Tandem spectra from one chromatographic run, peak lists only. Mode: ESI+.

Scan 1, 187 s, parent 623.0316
#m/e	RelativeIntensity
116.0440	100
120.0542	108
136.0518	136
217.1165	667
218.1200	101
245.1136	474
263.1256	216
331.9442	128
360.1829	206
393.9638	237
413.9710	145
415.9671	156
455.9826	201
475.9902	224
477.9855	414
540.0042	999
558.0159	361
623.0314	933

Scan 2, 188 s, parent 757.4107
#m/e	RelativeIntensity
171.0557	168
187.0519	91
227.0873	57
255.1200	95
286.1277	86
302.1598	999
303.1626	163
343.1515	138
344.1710	137
354.1943	69
357.1683	95
410.2337	81
415.2488	50
428.2438	185
438.2289	124
456.2414	176
457.2430	54
757.4108	144

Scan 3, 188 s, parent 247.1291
#m/e	RelativeIntensity
72.0480	68
85.0080	43
91.0243	66
103.0256	143
105.0415	70
113.0075	213
117.0428	59
119.0455	26
120.0545	999
121.0586	44
129.0441	42
130.0412	29
142.0544	30
156.0672	61
157.0773	29
174.1067	596
175.1107	49
202.1037	26

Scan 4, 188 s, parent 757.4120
#m/e	RelativeIntensity
171.0556	178
187.0518	111
217.1168	82
227.0861	114
255.1200	94
286.1281	95
302.1599	999
303.1630	179
343.1524	145
344.1722	354
354.1957	75
357.1681	84
410.2327	94
428.2449	213
438.2296	132
456.2397	189
588.3012	110
757.4106	128

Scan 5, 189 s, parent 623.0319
#m/e	RelativeIntensity
70.0321	105
116.0437	131
120.0546	128
136.0514	253
217.1166	999
218.1198	133
235.1288	207
245.1133	688
246.1169	108
263.1252	445
360.1830	333
393.9634	145
455.9834	142
475.9898	157
477.9861	264
540.0042	670
558.0149	231
623.0313	618

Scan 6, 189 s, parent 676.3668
#m/e	RelativeIntensity
70.0317	280
86.0656	469
120.0545	867
129.0772	404
143.0578	300
143.0953	325
155.0584	319
169.1125	365
171.0551	984
189.0681	999
205.0789	303
244.1146	337
263.1255	371
273.1495	323
318.1342	768
375.1942	561
460.2866	307
506.2591	359

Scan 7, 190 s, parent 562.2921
#m/e	RelativeIntensity
70.0316	164
120.0545	202
129.0770	92
166.0650	105
169.1124	78
181.0773	68
206.0992	135
209.0746	67
217.1159	92
226.1390	168
229.1383	95
245.1131	81
263.1251	999
264.1275	177
326.1613	99
373.2150	87
536.2849	166
537.2878	72

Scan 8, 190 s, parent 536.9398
#m/e	RelativeIntensity
70.0320	205
84.0499	141
120.0546	152
129.0771	279
136.0513	180
166.0649	121
169.1124	281
197.1094	134
217.1167	133
226.1388	202
229.1385	96
240.1191	103
245.1134	117
263.1248	999
264.1282	190
326.1599	113
371.1688	77
389.1790	129

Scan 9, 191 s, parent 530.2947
#m/e	RelativeIntensity
70.0319	101
120.0544	94
127.0613	332
128.0644	26
129.0763	22
155.0591	460
156.0616	47
183.1293	44
217.1158	41
229.1385	999
230.1415	170
245.1134	28
256.1291	22
263.1253	24
274.1411	24
284.1260	73
302.1383	43
376.2158	36

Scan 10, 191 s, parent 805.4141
#m/e	RelativeIntensity
70.0317	57
120.0547	57
129.0775	47
166.0656	54
171.0557	102
263.1250	364
264.1271	52
300.1072	258
389.1797	61
419.1859	60
447.1817	160
504.2065	65
589.2944	52
617.2933	95
635.3044	999
636.3060	330
637.3055	77
805.4125	366

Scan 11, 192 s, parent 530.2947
#m/e	RelativeIntensity
70.0317	150
86.0657	33
120.0544	113
127.0611	401
128.0635	40
129.0764	28
136.0520	24
155.0590	497
156.0617	57
183.1290	59
217.1158	55
229.1386	999
230.1415	158
245.1131	23
274.1415	29
284.1256	76
302.1382	56
376.2141	29

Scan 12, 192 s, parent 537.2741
#m/e	RelativeIntensity
70.0317	241
84.0496	124
120.0545	169
129.0769	196
136.0515	135
169.1122	223
183.1294	423
197.1108	144
211.1267	903
215.1218	999
216.1251	102
226.1396	145
229.1383	780
263.1248	582
264.1290	132
310.2014	129
324.2171	147
328.2122	134

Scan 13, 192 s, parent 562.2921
#m/e	RelativeIntensity
70.0319	199
86.0655	116
120.0546	310
129.0772	136
136.0514	97
166.0648	145
217.1161	120
226.1383	190
229.1380	98
245.1129	108
263.1249	999
264.1283	194
326.1603	112
326.1967	105
373.2145	91
389.2101	88
536.2816	176
537.2860	93

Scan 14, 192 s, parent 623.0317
#m/e	RelativeIntensity
155.0586	65
217.1167	61
229.1384	115
289.9307	67
326.1970	156
331.9433	108
351.9499	84
393.9641	220
413.9709	137
415.9661	129
455.9818	183
457.9789	61
475.9893	208
477.9853	373
540.0039	999
541.0061	88
558.0147	334
623.0322	940

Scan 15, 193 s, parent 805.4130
#m/e	RelativeIntensity
120.0543	275
129.0769	152
155.0588	191
166.0635	164
169.1115	138
171.0552	208
189.0672	274
227.0859	183
229.1380	150
244.1154	179
263.1255	999
264.1276	137
300.1074	284
341.1709	155
389.1785	161
635.3036	851
636.3053	405
805.4126	722

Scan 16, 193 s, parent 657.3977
#m/e	RelativeIntensity
70.0321	36
126.0297	34
169.1122	38
171.1280	83
195.0941	34
197.1094	48
199.1259	145
200.1283	20
263.1256	516
264.1282	82
296.1852	24
298.2005	23
360.1831	999
361.1858	264
362.1888	30
459.2542	46

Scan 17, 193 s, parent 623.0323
#m/e	RelativeIntensity
120.0543	68
171.0554	82
229.1389	89
289.9318	81
326.1973	133
331.9449	124
351.9509	79
393.9633	263
413.9705	140
415.9663	149
455.9822	210
457.9786	55
475.9891	219
477.9854	388
540.0035	999
541.0062	87
558.0142	347
623.0317	881

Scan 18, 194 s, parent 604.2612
#m/e	RelativeIntensity
70.0316	399
86.0657	307
120.0542	542
129.0771	300
134.0025	468
136.0511	373
155.0603	230
171.0567	352
183.1295	462
197.1097	299
201.1047	445
211.1276	395
217.1167	329
229.1020	218
229.1389	663
245.1127	213
263.1252	999
264.1276	272

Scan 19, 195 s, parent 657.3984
#m/e	RelativeIntensity
70.0319	34
120.0543	21
126.0291	26
169.1123	33
171.1278	80
195.0936	35
197.1101	51
199.1259	146
263.1256	498
264.1287	81
296.1860	24
298.1999	23
360.1832	999
361.1865	265
362.1889	32
459.2551	36

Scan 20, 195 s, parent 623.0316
#m/e	RelativeIntensity
120.0547	94
189.0675	128
233.1491	99
289.9312	80
318.1703	95
319.1736	80
331.9430	118
351.9511	88
393.9638	218
413.9707	144
415.9674	150
455.9822	195
475.9890	215
477.9857	373
540.0036	999
541.0071	74
558.0145	339
623.0317	886

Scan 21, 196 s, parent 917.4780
#m/e	RelativeIntensity
171.0560	172
188.0841	178
189.0677	278
290.1368	153
318.1339	322
431.2238	213
488.2478	179
559.2853	207
573.3362	193
601.3332	352
616.3096	212
701.3994	311
702.4043	128
711.3851	220
729.3950	999
730.3982	345
789.4189	262
917.4761	527

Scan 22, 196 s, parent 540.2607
#m/e	RelativeIntensity
93.0399	511
105.0418	570
117.0434	757
129.0443	957
131.0603	999
143.0613	785
145.0781	623
155.0620	879
157.0788	656
167.0639	556
169.0802	559
171.0583	427
171.0961	510
181.0808	613
195.0968	513
229.1389	461
263.1257	515
383.2139	498

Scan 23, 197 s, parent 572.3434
#m/e	RelativeIntensity
70.0319	141
120.0549	157
126.0296	110
155.0586	87
169.1125	418
195.0943	78
197.1097	313
217.1171	287
245.1136	255
263.1259	70
279.1582	203
342.1713	74
360.1831	112
376.2155	384
377.2178	103
473.2718	999
474.2750	328
572.3425	79

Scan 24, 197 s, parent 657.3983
#m/e	RelativeIntensity
70.0321	50
116.0441	31
120.0546	58
126.0297	31
169.1130	52
171.1288	92
195.0945	39
197.1101	53
199.1255	167
227.0872	29
229.1375	31
263.1254	504
264.1293	95
296.1844	29
360.1830	999
361.1869	236
362.1876	33
459.2585	33

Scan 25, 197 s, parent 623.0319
#m/e	RelativeIntensity
269.9233	47
289.9316	74
290.9152	50
331.9440	135
351.9514	92
353.9462	49
373.9567	48
393.9637	219
413.9704	152
415.9669	125
455.9824	188
457.9785	73
475.9896	246
477.9859	370
540.0040	999
541.0082	90
558.0150	324
623.0320	839

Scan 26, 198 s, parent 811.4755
#m/e	RelativeIntensity
155.0589	64
169.1129	55
197.1102	50
226.1387	51
254.1361	140
263.1255	219
308.1852	39
325.2136	145
353.2096	232
354.2133	43
360.1833	999
361.1862	248
424.2859	133
425.2894	41
452.2816	186
453.2851	52
459.2557	40
811.4741	60

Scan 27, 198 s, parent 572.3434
#m/e	RelativeIntensity
70.0318	204
120.0545	218
126.0294	116
169.1124	474
183.1294	89
197.1094	349
211.1268	112
217.1169	350
245.1137	291
263.1256	255
279.1580	202
342.1720	80
360.1839	105
376.2148	368
377.2171	107
473.2715	999
474.2735	357
572.3424	87

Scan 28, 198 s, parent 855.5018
#m/e	RelativeIntensity
197.1099	61
199.0896	35
263.1255	162
296.1854	71
298.1649	168
360.1834	999
361.1864	224
369.2419	55
395.2585	43
397.2378	335
398.2409	75
459.2559	57
468.3139	73
478.2985	58
496.3096	367
497.3125	104
593.3651	31
855.5016	177

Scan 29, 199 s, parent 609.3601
#m/e	RelativeIntensity
70.0321	105
136.0517	57
183.0565	48
183.1291	363
184.1316	48
211.1269	40
217.1161	34
231.1555	38
238.1022	64
266.1001	492
267.1024	90
351.1938	999
352.1964	263
353.1985	32
379.1898	276
380.1916	87
450.2651	77
478.2610	75

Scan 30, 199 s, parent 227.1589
#m/e	RelativeIntensity
72.0115	218
86.0657	798
91.0232	222
98.0675	253
105.0410	423
107.0582	313
114.0644	544
119.0591	227
124.9931	111
133.0756	367
147.0933	217
154.1367	999
167.0390	145
182.0636	246
182.1344	402
199.1617	136
225.1203	110
227.1588	265

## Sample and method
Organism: Bacillus sp.
Instrument: impact HD
Preparation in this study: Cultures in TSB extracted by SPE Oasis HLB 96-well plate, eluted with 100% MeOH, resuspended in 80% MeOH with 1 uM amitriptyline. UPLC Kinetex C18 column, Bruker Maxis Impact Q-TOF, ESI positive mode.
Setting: human skin isolate
Extract: SPE HLB, 100% MeOH elution
Material: culture extract of skin isolate
Medium: TSB
Data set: Human Skin Microbiome Isolates
